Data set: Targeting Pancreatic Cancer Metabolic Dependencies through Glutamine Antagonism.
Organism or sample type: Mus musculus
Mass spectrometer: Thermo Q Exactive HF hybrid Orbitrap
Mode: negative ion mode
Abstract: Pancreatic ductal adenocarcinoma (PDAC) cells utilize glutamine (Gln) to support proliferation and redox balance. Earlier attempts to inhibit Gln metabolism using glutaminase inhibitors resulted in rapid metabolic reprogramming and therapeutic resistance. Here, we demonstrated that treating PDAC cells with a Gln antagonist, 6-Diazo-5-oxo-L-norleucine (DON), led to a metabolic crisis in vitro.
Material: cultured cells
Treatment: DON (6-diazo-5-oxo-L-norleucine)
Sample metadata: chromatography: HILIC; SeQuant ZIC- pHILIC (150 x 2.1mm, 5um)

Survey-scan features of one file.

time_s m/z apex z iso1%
1293 76.981 2.8e4 - -
1293 166.093 2.7e4 - -
1296 94.963 1.1e5 - -
1296 172.917 5.7e4 - -
1296 127.983 4.5e4 - -
1296 91.005 4.3e4 - -
1296 170.020 3.0e4 - -
1299 155.946 4.4e4 - -
1300 167.057 2.7e4 - -
1302 94.996 1.2e5 - -
1302 172.998 6.0e4 1 8
1302 172.915 5.1e4 - -
1302 91.036 4.5e4 - -
1302 127.982 3.9e4 - -
1302 91.005 3.7e4 - -
1302 166.092 3.1e4 - -
1302 154.981 2.8e4 - -
1303 158.943 4.8e4 - -
1303 128.036 3.9e4 - -
1303 135.029 2.8e4 - -
1306 172.999 5.9e4 - -
1306 90.970 4.2e4 - -
1306 233.923 3.5e4 - -
1308 132.867 6.7e4 - -
1308 172.916 6.1e4 - -
1308 111.007 4.4e4 - -
1311 114.935 1.8e5 - -
1311 139.006 1.3e5 - -
1311 194.939 5.7e4 - -
1312 292.891 4.4e4 - -
1317 94.963 1.1e5 - -
1317 127.983 4.8e4 - -
1317 91.005 4.5e4 - -
1317 166.015 3.0e4 - -
1317 76.957 2.9e4 - -
1318 93.018 3.8e4 - -
1318 170.020 3.7e4 - -
1319 167.057 3.3e4 - -
1321 94.962 1.1e5 - -
1321 155.946 6.3e4 - -
1321 121.997 2.7e4 - -
1322 94.996 1.2e5 - -
1322 93.018 3.9e4 - -
1322 166.092 3.1e4 - -
1322 76.981 2.9e4 - -
1323 167.057 3.3e4 - -
1325 121.998 3.2e4 - -
1329 158.943 5.1e4 - -
1329 74.024 3.5e4 - -
1334 134.864 3.2e4 - -
1335 172.999 5.4e4 - -
1335 91.037 4.2e4 - -
1335 93.018 4.0e4 - -
1337 121.998 3.0e4 - -
1338 135.029 3.1e4 - -
1340 121.999 2.9e4 - -
1341 94.996 1.1e5 - -
1341 172.998 5.8e4 - -
1341 172.917 4.5e4 - -
1341 91.036 4.4e4 - -
1341 91.006 3.4e4 - -
1341 154.981 2.8e4 - -
1343 168.049 2.9e4 - -
1344 93.018 3.7e4 - -
1345 170.020 3.2e4 - -
1345 122.000 2.9e4 - -
1345 157.122 2.7e4 - -
1348 114.935 1.7e5 - -
1348 174.954 1.5e5 - -
1348 94.997 1.0e5 - -
1348 154.912 2.9e4 - -
1348 122.001 2.8e4 - -
1348 134.864 2.7e4 - -
1352 94.963 1.1e5 - -
1352 94.996 8.9e4 - -
1355 139.006 1.3e5 - -
1355 94.996 1.1e5 - -
1355 156.943 4.1e4 - -
1357 134.972 5.3e4 - -
1357 156.943 4.6e4 - -
1357 121.998 2.9e4 - -
1357 250.947 2.9e4 - -
1363 94.997 9.8e4 - -
1363 172.999 5.2e4 - -
1363 172.917 4.9e4 - -
1363 91.037 3.8e4 - -
1363 91.006 3.5e4 - -
1363 127.983 3.3e4 - -
1363 128.036 3.1e4 - -
1363 122.000 3.0e4 - -
1364 155.946 6.0e4 - -
1364 206.046 3.5e4 - -
1366 93.018 3.7e4 - -
1366 122.000 3.0e4 - -
1367 94.963 1.1e5 - -
1368 91.005 4.6e4 - -
1368 76.957 2.9e4 - -
1371 167.057 3.0e4 - -
1375 406.901 6.5e4 - -
1378 114.935 1.7e5 - -
1379 158.943 4.6e4 - -
1379 204.912 3.8e4 - -
1379 170.020 3.6e4 - -
1380 94.963 1.2e5 - -
1380 172.916 6.1e4 - -
1380 122.001 3.0e4 - -
1380 154.911 2.9e4 - -
1380 156.954 2.9e4 - -
1383 328.924 4.6e4 - -
1383 167.057 2.7e4 - -
1384 165.019 8.1e4 - -
1386 314.885 3.4e4 - -
1387 93.018 4.6e4 - -
1387 158.943 4.5e4 - -
1387 77.968 4.3e4 - -
1387 122.000 2.9e4 - -
1389 94.963 1.0e5 - -
1390 134.864 3.5e4 - -
1390 122.002 2.8e4 - -
1391 91.037 4.7e4 - -
1394 94.996 7.8e4 - -
1394 78.966 3.6e4 - -
1395 114.935 1.6e5 - -
1397 244.905 3.5e4 - -
1398 94.997 9.3e4 - -
1398 127.983 4.7e4 - -
1399 94.963 1.2e5 - -
1399 172.916 6.1e4 - -
1399 76.957 2.8e4 - -
1399 154.912 2.8e4 - -
1401 165.018 6.0e4 - -
1403 169.097 6.6e4 - -
1403 172.998 6.1e4 - -
1403 128.035 4.2e4 - -
1403 174.946 4.1e4 - -
1403 155.946 4.1e4 - -
1403 154.981 2.8e4 - -
1405 122.005 2.9e4 - -
1406 155.946 6.9e4 - -
1409 170.020 3.4e4 - -
1409 122.003 3.1e4 - -
1410 172.915 5.5e4 - -
1410 91.005 4.8e4 - -
1410 127.982 4.4e4 - -
1412 93.018 4.3e4 - -
1412 134.864 2.9e4 - -
1413 172.999 5.3e4 - -
1413 128.036 3.6e4 - -
1413 129.012 2.8e4 - -
1414 96.976 1.5e5 - -
1420 94.996 1.1e5 - -
1420 91.036 5.0e4 - -
1420 134.864 3.8e4 - -
1420 122.004 2.7e4 - -
1421 93.000 1.8e5 - -
1421 167.057 2.9e4 - -
1425 91.005 5.1e4 - -
1425 155.946 3.2e4 - -
1425 166.015 2.9e4 - -
1427 205.832 8.4e4 - -
1429 94.963 1.1e5 - -
1429 312.010 3.8e4 - -
1431 89.042 1.0e5 - -
1431 122.005 3.0e4 - -
1432 91.005 5.0e4 - -
1432 166.015 3.2e4 - -
1436 91.005 5.0e4 - -
1436 122.007 3.0e4 - -
1439 94.996 1.0e5 - -
1439 167.057 3.4e4 - -
1439 166.015 2.8e4 - -
1440 91.037 4.9e4 - -
1440 172.916 3.4e4 - -
1440 207.829 2.7e4 - -
1442 168.049 2.9e4 - -
1443 94.996 5.0e4 - -
1443 304.900 3.2e4 - -
1443 166.014 3.1e4 - -
1443 122.005 3.0e4 - -
1444 114.935 1.6e5 - -
1444 264.908 3.9e4 - -
1450 166.093 3.0e4 - -
1450 146.965 2.8e4 - -
1451 370.871 3.2e4 - -
1454 126.904 1.3e5 - -
1455 94.962 7.7e4 - -
1455 396.860 3.3e4 1 15
1455 384.875 2.9e4 2 28
1456 376.864 3.2e4 - -
1458 203.833 6.8e4 - -
1459 114.935 1.7e5 - -
1459 127.896 3.2e4 - -
1462 162.996 6.5e4 - -
1464 94.997 5.5e4 - -
1464 114.900 3.3e4 - -
1465 91.037 5.0e4 - -
1467 114.935 1.3e5 - -
1469 91.036 6.2e4 - -
1469 312.010 3.9e4 - -
1470 488.034 1.4e5 - -
